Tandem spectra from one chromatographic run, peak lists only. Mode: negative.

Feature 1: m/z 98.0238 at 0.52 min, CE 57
# MZ;Int. [%]
61.7653;21
75.7781;21
77.0099;20
98.0238;100

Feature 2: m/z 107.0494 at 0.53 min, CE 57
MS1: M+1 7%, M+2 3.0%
# MZ;Int. [%]
104.0598;1
107.0493;100

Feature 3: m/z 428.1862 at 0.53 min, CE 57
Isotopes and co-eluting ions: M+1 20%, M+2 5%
# MZ;Int. [%]
84.0801;10
130.0866;17
200.0392;20
227.1398;27
321.6780;12
344.7060;12
428.1853;100

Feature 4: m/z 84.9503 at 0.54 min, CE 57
# MZ;Int. [%]
52.9603;1
68.9553;12
84.9503;100

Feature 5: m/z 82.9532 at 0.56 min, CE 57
# MZ;Int. [%]
66.9583;12
82.9532;100

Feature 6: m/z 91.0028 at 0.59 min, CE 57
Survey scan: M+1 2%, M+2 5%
# MZ;Int. [%]
50.9702;71
57.6159;81
59.3232;72
59.7693;76
59.8321;89
80.9569;83
84.9856;81
87.3511;100

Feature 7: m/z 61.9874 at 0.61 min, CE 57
# MZ;Int. [%]
61.9874;100

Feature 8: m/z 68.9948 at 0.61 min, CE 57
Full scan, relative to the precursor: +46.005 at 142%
# MZ;Int. [%]
50.0564;4
60.7045;4
65.5624;5
68.9948;100

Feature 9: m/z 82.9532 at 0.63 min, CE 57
# MZ;Int. [%]
50.9632;1
66.9583;12
82.9532;100

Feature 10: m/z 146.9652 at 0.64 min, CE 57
# MZ;Int. [%]
61.9874;100
87.9242;12
102.9479;20
123.9463;5

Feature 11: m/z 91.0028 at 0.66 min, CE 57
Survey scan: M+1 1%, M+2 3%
# MZ;Int. [%]
69.3870;98
79.5452;94
79.8364;100

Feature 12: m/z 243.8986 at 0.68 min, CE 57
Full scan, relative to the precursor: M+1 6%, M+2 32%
# MZ;Int. [%]
61.9874;100
103.9194;19
105.9239;6
151.9153;4
168.8134;3
197.9059;18
215.9194;8
243.8995;41

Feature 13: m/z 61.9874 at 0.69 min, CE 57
# MZ;Int. [%]
61.9874;100

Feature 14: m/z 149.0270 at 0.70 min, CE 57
# MZ;Int. [%]
57.6614;79
62.6618;88
67.3947;100
72.2954;97
78.3300;77
79.0374;82
125.8636;71
149.0271;87

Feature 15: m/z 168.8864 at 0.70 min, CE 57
# MZ;Int. [%]
61.9874;19
122.8933;100

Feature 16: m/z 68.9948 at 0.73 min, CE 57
# MZ;Int. [%]
68.9948;100

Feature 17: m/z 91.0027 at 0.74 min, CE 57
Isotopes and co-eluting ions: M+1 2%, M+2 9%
# MZ;Int. [%]
56.2256;85
68.6043;100

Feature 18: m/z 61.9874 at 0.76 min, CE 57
# MZ;Int. [%]
60.9047;1
61.9874;100

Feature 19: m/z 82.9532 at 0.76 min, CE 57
# MZ;Int. [%]
66.9583;11
82.9532;100

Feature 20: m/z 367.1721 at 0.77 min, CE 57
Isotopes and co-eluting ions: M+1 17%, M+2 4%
# MZ;Int. [%]
101.8841;25
175.7860;25
183.0818;100
201.0432;24

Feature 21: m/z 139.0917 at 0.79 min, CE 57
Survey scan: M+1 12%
# MZ;Int. [%]
75.2649;15
78.3141;16
101.7993;17
109.0482;19
122.8380;18
139.0918;100

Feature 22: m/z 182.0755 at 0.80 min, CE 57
# MZ;Int. [%]
108.0442;18
125.8879;6
138.0556;34
138.0853;100
162.8137;6
179.8423;6
182.0753;97

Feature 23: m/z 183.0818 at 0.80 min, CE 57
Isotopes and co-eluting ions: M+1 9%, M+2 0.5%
# MZ;Int. [%]
139.0918;87
183.0818;100

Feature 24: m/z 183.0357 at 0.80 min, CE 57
# MZ;Int. [%]
139.0917;100

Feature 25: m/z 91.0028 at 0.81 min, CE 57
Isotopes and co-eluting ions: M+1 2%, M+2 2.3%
# MZ;Int. [%]
89.8302;100
90.9321;88

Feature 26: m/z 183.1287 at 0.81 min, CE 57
# MZ;Int. [%]
139.0917;100

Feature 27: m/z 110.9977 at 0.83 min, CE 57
# MZ;Int. [%]
51.1598;95
54.2735;84
61.6527;97
77.2494;86
78.4476;88
78.4987;100
105.6704;98

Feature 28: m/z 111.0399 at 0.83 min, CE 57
# MZ;Int. [%]
67.0291;54
68.0130;100

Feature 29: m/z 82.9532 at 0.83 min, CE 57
# MZ;Int. [%]
66.9583;12
82.9532;100

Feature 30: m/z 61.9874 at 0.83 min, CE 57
# MZ;Int. [%]
61.9874;100

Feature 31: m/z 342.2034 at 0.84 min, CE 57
# MZ;Int. [%]
92.0247;3
107.0352;11
116.0709;9
129.1027;17
130.0871;4
134.0464;100
296.0812;7
342.2036;39

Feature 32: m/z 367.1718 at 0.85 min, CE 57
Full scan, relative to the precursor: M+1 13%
# MZ;Int. [%]
51.1559;94
56.9354;81
65.5907;72
70.2722;86
83.1717;100
131.7267;82
157.0086;82
238.3065;83
328.2751;82

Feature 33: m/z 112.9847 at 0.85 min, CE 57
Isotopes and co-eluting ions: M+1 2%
# MZ;Int. [%]
68.9948;100
112.9847;4

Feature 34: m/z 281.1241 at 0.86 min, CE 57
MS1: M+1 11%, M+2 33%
# MZ;Int. [%]
64.7647;100
84.2860;90
106.3089;95
191.8170;92

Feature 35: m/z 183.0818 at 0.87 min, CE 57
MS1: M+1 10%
# MZ;Int. [%]
69.8962;3
130.0208;3
139.0918;85
183.0816;100

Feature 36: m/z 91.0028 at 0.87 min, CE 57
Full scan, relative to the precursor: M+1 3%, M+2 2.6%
# MZ;Int. [%]
57.1306;91
77.2924;100

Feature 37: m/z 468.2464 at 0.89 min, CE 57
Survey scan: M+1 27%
# MZ;Int. [%]
51.9803;56
57.0407;55
165.9866;67
241.1194;100
280.3026;63
454.8951;69

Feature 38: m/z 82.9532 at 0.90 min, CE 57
# MZ;Int. [%]
50.9633;1
66.9583;11
82.9532;100

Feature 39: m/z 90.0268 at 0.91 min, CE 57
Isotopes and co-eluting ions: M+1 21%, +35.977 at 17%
# MZ;Int. [%]
54.8282;4
58.1331;4
60.2139;4
60.6866;4
63.0920;4
67.5907;4
83.0045;4
90.0269;100

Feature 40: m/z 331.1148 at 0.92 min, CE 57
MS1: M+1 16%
# MZ;Int. [%]
51.1223;8
60.1678;8
83.4518;9
89.0235;100
172.5368;9

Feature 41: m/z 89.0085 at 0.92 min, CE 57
# MZ;Int. [%]
67.1554;34
71.0128;100
87.0080;64

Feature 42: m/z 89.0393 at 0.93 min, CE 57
# MZ;Int. [%]
58.6004;29
71.0128;100
87.0082;44

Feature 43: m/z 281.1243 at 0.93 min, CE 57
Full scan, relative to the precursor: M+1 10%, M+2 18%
# MZ;Int. [%]
50.9630;16
61.9873;100
71.0170;15
121.9123;19

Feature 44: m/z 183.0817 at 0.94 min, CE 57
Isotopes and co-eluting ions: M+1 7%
# MZ;Int. [%]
68.9948;7
112.9852;7
135.1662;5
139.0916;91
183.0819;100

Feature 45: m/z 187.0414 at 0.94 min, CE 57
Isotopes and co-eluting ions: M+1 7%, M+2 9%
# MZ;Int. [%]
115.0199;76
187.0413;100

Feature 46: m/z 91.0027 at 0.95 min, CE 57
# MZ;Int. [%]
53.8154;86
85.2799;96
87.7670;100

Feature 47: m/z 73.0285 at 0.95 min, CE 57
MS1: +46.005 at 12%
# MZ;Int. [%]
72.9921;3
73.0286;100

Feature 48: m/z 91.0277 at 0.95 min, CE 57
# MZ;Int. [%]
91.0276;100

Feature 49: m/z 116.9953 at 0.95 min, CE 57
# MZ;Int. [%]
73.0286;100
99.0079;12

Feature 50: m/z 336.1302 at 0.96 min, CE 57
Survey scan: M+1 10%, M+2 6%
# MZ;Int. [%]
69.5952;23
73.0283;34
78.1626;19
117.0185;100

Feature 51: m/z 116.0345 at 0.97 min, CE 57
# MZ;Int. [%]
72.0446;58
98.0239;100
99.9248;54
116.0343;28

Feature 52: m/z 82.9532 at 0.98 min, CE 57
# MZ;Int. [%]
66.9583;10
82.9532;100

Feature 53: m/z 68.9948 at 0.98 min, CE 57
# MZ;Int. [%]
68.9949;100

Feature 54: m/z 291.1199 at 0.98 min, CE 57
# MZ;Int. [%]
65.0434;50
73.0287;81
79.9563;100
104.9383;57
107.8988;61
116.9943;83
117.0179;87

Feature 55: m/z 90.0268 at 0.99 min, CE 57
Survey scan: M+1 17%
# MZ;Int. [%]
70.2648;3
90.0269;100

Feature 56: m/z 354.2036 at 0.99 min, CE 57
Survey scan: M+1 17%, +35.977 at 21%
# MZ;Int. [%]
68.0590;13
130.0869;67
223.1085;17
354.2046;100

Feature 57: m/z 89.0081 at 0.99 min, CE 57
# MZ;Int. [%]
50.7118;100
54.6651;87
73.1317;84
81.2321;100
84.2676;90

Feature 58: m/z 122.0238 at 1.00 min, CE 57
# MZ;Int. [%]
82.9622;33
98.0153;33
122.0239;100

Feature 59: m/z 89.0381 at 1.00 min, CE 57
# MZ;Int. [%]
68.0664;67
71.0129;96
87.0077;100

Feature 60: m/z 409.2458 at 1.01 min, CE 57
# MZ;Int. [%]
87.4803;25
313.9636;26
395.7559;24
409.2446;100

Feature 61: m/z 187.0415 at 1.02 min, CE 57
# MZ;Int. [%]
71.0128;3
115.0200;61
115.0400;2
116.9953;3
166.9916;2
187.0413;100

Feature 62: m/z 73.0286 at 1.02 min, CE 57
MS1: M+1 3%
# MZ;Int. [%]
71.0705;1
73.0286;100

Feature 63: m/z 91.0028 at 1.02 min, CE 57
# MZ;Int. [%]
52.3300;100
61.0947;90
73.3795;82
77.8469;94
79.4652;92

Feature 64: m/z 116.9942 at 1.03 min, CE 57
# MZ;Int. [%]
73.0286;100
99.0081;9

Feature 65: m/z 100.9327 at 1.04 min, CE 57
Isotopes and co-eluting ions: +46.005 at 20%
# MZ;Int. [%]
50.6313;92
56.5977;95
60.6369;80
63.6172;88
70.9837;89
92.4195;86
100.9327;100

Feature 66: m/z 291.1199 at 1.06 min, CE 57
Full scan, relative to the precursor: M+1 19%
# MZ;Int. [%]
79.9565;100
84.0035;66
104.9357;60
117.0182;69
135.0208;57
135.0394;52
200.9107;57

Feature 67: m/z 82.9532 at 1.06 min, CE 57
# MZ;Int. [%]
66.9583;12
82.9532;100

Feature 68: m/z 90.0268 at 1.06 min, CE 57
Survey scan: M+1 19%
# MZ;Int. [%]
63.7243;8
83.5195;8
84.2278;8
90.0268;100

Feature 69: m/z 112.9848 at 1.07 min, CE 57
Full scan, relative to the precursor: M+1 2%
# MZ;Int. [%]
68.9948;100
112.9846;4

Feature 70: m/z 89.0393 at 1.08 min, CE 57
# MZ;Int. [%]
71.0128;100

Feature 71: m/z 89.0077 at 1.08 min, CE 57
# MZ;Int. [%]
60.7541;49
61.2865;50
66.2690;46
71.0130;100
77.5396;44

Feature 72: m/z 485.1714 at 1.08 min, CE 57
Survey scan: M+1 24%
# MZ;Int. [%]
57.9417;89
69.9656;89
84.0255;90
96.9499;100
121.9553;89
261.0053;99
374.4256;98
471.3189;94

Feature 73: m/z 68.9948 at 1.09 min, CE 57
# MZ;Int. [%]
59.4176;5
68.9948;100

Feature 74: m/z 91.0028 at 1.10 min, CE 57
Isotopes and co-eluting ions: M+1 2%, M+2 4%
# MZ;Int. [%]
52.3781;86
52.5458;82
54.2689;95
54.8020;80
57.3726;90
81.0129;100

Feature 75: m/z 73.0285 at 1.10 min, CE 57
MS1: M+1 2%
# MZ;Int. [%]
55.5568;3
58.5749;3
59.2859;3
68.9259;3
73.0286;100

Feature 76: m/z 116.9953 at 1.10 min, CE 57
# MZ;Int. [%]
73.0286;100
99.0081;9

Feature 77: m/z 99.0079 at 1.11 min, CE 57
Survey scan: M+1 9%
# MZ;Int. [%]
98.9550;50
99.0076;100

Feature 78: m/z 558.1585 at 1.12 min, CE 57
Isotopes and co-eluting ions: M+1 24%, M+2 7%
# MZ;Int. [%]
50.0669;84
137.1693;93
202.7738;95
228.9940;80
269.6985;92
329.3366;89
453.6702;90
501.4428;100

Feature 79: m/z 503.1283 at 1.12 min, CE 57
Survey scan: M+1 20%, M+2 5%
# MZ;Int. [%]
61.9873;100
84.0107;32
187.0151;35
215.8067;34
239.1309;33

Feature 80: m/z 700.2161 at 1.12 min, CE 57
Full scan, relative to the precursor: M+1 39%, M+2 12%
# MZ;Int. [%]
63.4043;100
103.4685;81
128.1939;89
279.6481;87
301.0538;90
307.3492;92

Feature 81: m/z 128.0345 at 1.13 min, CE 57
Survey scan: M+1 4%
# MZ;Int. [%]
59.3631;8
128.0346;100

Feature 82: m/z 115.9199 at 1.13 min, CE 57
# MZ;Int. [%]
52.0709;8
99.9250;77
101.1266;10
115.9200;100

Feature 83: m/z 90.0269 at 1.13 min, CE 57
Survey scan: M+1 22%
# MZ;Int. [%]
90.0094;18
90.0269;100

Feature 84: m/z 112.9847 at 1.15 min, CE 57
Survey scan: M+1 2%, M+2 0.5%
# MZ;Int. [%]
68.9948;100
112.9843;4

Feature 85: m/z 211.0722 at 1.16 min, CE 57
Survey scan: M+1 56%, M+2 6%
# MZ;Int. [%]
82.9599;58
108.0320;15
123.0557;54
137.0349;39
139.0505;19
159.1969;16
165.0294;50
167.0820;47
193.0610;45
211.0716;100

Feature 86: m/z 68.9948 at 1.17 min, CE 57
# MZ;Int. [%]
68.9948;100

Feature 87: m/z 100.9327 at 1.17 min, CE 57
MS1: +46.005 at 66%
# MZ;Int. [%]
61.8938;47
100.9325;100

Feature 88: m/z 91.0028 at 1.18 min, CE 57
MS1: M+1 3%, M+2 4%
# MZ;Int. [%]
73.9674;78
78.1361;100

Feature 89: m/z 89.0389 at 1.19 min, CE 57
# MZ;Int. [%]
71.0126;100
81.0340;74
82.9475;72

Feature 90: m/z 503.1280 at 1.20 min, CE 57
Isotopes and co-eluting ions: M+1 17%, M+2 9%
# MZ;Int. [%]
61.9874;100
203.1185;37
232.1556;40
391.0067;34
400.1965;37
475.3657;38

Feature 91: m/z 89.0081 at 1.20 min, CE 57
# MZ;Int. [%]
57.7231;56
64.2331;54
71.0129;100
81.3899;58
87.0077;80

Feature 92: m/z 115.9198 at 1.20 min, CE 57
# MZ;Int. [%]
65.0662;7
84.0089;9
99.9250;75
115.9198;100

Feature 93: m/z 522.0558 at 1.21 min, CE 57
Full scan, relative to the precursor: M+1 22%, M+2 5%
# MZ;Int. [%]
64.2464;17
80.9161;100
84.0122;20
150.3008;18
228.5113;16

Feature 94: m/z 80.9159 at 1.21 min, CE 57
# MZ;Int. [%]
51.0117;1
80.9159;100

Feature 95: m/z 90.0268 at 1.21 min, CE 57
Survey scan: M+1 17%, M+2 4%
# MZ;Int. [%]
75.8249;21
90.0268;100

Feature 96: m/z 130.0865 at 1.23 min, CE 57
# MZ;Int. [%]
88.0395;100
130.0866;44

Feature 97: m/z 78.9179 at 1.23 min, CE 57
# MZ;Int. [%]
78.9180;100

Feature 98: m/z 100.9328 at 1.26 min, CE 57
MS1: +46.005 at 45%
# MZ;Int. [%]
57.3230;41
61.4325;39
78.9139;42
100.9329;100

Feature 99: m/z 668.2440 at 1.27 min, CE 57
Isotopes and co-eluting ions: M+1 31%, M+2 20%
# MZ;Int. [%]
53.1931;78
83.7235;66
96.2218;70
98.5339;66
107.9435;63
108.7780;66
133.7518;83
267.8444;78
313.4838;100

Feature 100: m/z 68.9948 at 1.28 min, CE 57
# MZ;Int. [%]
65.3389;8
68.9948;100

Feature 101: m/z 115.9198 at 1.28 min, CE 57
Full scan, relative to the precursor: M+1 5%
# MZ;Int. [%]
74.3007;5
80.3481;5
99.9249;69
115.9198;100

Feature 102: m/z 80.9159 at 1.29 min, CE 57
# MZ;Int. [%]
80.9159;100

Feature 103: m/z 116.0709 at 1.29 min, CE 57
# MZ;Int. [%]
99.9250;100
116.0707;38

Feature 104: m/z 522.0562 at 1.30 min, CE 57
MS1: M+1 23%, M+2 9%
# MZ;Int. [%]
59.2411;16
63.3994;14
80.9160;100
117.4905;17
141.4643;14
206.7535;25
302.5455;17
329.6884;18

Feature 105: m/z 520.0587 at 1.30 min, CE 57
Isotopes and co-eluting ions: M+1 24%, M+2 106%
# MZ;Int. [%]
71.0472;9
78.9180;100
81.0878;9
106.0576;9
301.1533;12
322.1287;10
342.2239;9

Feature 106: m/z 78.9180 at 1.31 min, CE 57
# MZ;Int. [%]
78.9180;100

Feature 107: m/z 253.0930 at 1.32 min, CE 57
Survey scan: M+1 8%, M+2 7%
# MZ;Int. [%]
57.0282;9
78.9178;26
80.9159;100
154.9803;13
172.9901;24

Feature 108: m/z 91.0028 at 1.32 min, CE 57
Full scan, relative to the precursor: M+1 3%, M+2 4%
# MZ;Int. [%]
51.3963;100
55.5617;72
55.7565;81
55.8098;81
59.7589;71
70.9097;84
80.6710;99
81.7801;93
87.2158;83

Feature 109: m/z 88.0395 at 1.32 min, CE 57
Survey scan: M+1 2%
# MZ;Int. [%]
50.1478;4
88.0395;100

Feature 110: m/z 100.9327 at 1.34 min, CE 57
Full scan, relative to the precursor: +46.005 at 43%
# MZ;Int. [%]
50.3858;31
58.2895;27
74.5108;31
100.9325;100

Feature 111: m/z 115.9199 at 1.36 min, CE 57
# MZ;Int. [%]
99.9249;65
115.9199;100

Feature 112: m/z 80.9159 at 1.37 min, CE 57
# MZ;Int. [%]
80.9159;100

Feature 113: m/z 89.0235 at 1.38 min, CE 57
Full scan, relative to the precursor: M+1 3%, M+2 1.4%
# MZ;Int. [%]
71.0127;3
89.0235;100

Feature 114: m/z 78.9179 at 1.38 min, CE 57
# MZ;Int. [%]
78.9180;100

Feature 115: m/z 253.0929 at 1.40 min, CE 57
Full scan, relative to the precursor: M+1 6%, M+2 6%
# MZ;Int. [%]
56.7907;36
80.9157;44
81.5944;35
101.5714;33
110.5781;45
123.3206;32
154.9800;45
172.9909;100

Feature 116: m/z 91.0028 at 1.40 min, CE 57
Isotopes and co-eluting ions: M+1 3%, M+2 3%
# MZ;Int. [%]
50.5343;83
63.7758;96
72.4038;100
80.6250;89

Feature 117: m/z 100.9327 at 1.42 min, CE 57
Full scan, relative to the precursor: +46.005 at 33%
# MZ;Int. [%]
68.5605;48
75.7047;45
76.1657;49
92.8175;46
100.9323;100

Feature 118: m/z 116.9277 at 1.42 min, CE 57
# MZ;Int. [%]
73.0286;71
97.8769;5
99.9250;78
100.9255;8
104.0574;5
109.8605;5
116.9277;100

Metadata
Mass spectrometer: Thermo Q Exactive HF hybrid Orbitrap
Preparation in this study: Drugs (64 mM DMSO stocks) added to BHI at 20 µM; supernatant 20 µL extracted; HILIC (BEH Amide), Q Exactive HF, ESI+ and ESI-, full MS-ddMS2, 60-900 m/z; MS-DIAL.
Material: bacterial growth medium
Treatment: Dofetilide
Run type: medium control
Medium: Brain Heart Infusion
Dose: 20 µM
Data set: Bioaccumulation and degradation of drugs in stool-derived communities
